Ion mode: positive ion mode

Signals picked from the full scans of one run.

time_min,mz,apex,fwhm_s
18.41,297.069,7.1e0,3
18.42,163.943,1.0e1,2
18.43,107.955,1.9e1,5
18.43,293.836,1.8e1,7
18.43,259.871,1.5e1,5
18.44,246.857,5.3e1,4
18.44,117.939,2.9e1,8
18.44,146.945,1.6e1,4
18.44,141.000,1.2e1,6
18.44,101.967,7.4e0,4
18.47,131.967,1.0e1,5
18.49,128.952,6.2e1,13
18.49,126.960,8.6e0,6
18.49,108.967,6.5e0,4
18.50,303.880,1.0e1,5
18.51,146.938,1.9e1,7
18.51,156.964,1.6e1,6
18.52,107.958,1.2e1,4
18.52,195.911,1.1e1,9
18.52,144.943,7.1e0,5
18.53,287.874,1.8e1,6
18.53,112.965,1.6e1,5
18.53,363.771,1.4e1,8
18.53,108.961,8.1e0,4
18.54,135.947,2.3e1,6
18.56,453.780,9.1e0,8
18.60,275.885,9.1e0,4
18.60,125.967,6.1e0,8
18.60,139.030,6.1e0,7
18.62,262.852,1.3e1,3
18.63,145.933,4.5e1,6
18.63,276.881,8.1e0,4
18.63,112.956,8.1e0,3
18.65,130.014,6.1e0,3
18.65,186.953,3.3e1,6
18.65,100.939,2.0e1,12
18.69,145.936,4.2e1,3
18.69,100.937,2.8e1,21
18.70,128.955,4.8e1,4
18.71,159.969,2.2e1,5
18.71,163.943,1.3e1,7
18.72,107.955,2.3e1,13
18.72,102.016,8.1e0,6
18.73,263.856,2.3e1,5
18.73,112.961,1.4e1,4
18.73,106.993,9.1e0,4
18.75,186.960,3.7e1,3
18.75,114.969,1.8e1,5
18.75,111.969,1.2e1,6
18.75,414.708,1.1e1,6
18.76,154.968,1.3e1,5
18.76,140.999,6.6e0,4
18.76,117.939,3.9e1,22
18.76,131.975,6.1e0,8
18.77,115.967,8.2e0,8
18.79,116.956,9.1e0,3
18.81,146.941,2.6e1,16
18.82,186.953,3.3e1,12
18.82,111.976,1.0e1,3
18.82,112.959,8.1e0,3
18.83,114.967,1.2e1,5
18.83,139.028,8.1e0,8
18.85,139.965,2.6e1,3
18.86,128.953,5.0e1,19
18.86,145.928,3.0e1,6
18.87,235.862,1.8e1,6
18.87,146.937,2.2e1,6
18.88,246.853,2.2e1,4
18.90,117.941,3.3e1,4
18.91,276.887,1.2e1,4
18.91,241.882,1.1e1,4
18.91,111.971,1.0e1,4
18.92,163.935,1.2e1,5
18.92,114.972,1.0e1,5
18.93,195.915,9.1e0,5
18.95,414.718,7.1e0,5
18.96,159.968,2.2e1,10
18.97,117.938,4.5e1,5
18.99,145.933,4.5e1,5
19.00,142.964,2.8e1,20
19.00,414.725,8.1e0,6
19.01,135.948,3.5e1,35
19.01,258.875,2.5e1,3
19.01,100.939,2.0e1,4
19.06,262.843,9.1e0,10
19.07,114.967,1.5e1,4
19.07,140.965,9.9e0,6
19.07,184.977,8.2e0,6
19.09,128.951,3.5e1,5
19.09,107.953,2.3e1,9
19.09,112.961,1.1e1,5
19.09,102.092,9.1e0,5
19.09,193.914,8.4e0,4
19.10,186.956,2.5e1,10
19.14,117.941,4.5e1,4
19.15,107.956,2.4e1,4
19.16,114.967,1.3e1,8
19.18,163.942,1.8e1,5
19.19,453.766,7.5e0,4
19.20,145.933,5.4e1,12
19.20,146.938,2.5e1,6
19.20,106.998,9.1e0,4
19.20,112.964,7.1e0,3
19.21,141.000,7.1e0,3
19.22,246.848,1.5e1,4
19.23,186.951,3.2e1,18
19.24,106.992,1.1e1,8
19.25,135.945,2.9e1,8
19.25,126.946,6.3e0,5
19.26,158.006,1.3e1,2
19.27,111.968,7.1e0,6
19.31,143.962,3.3e1,9
19.31,139.966,1.3e1,4
19.31,184.983,9.3e0,4
19.35,163.938,1.8e1,9
19.36,159.967,1.1e1,6
19.37,107.950,1.7e1,4
19.38,117.941,3.8e1,10
19.39,146.938,2.3e1,10
19.44,112.956,7.1e0,7
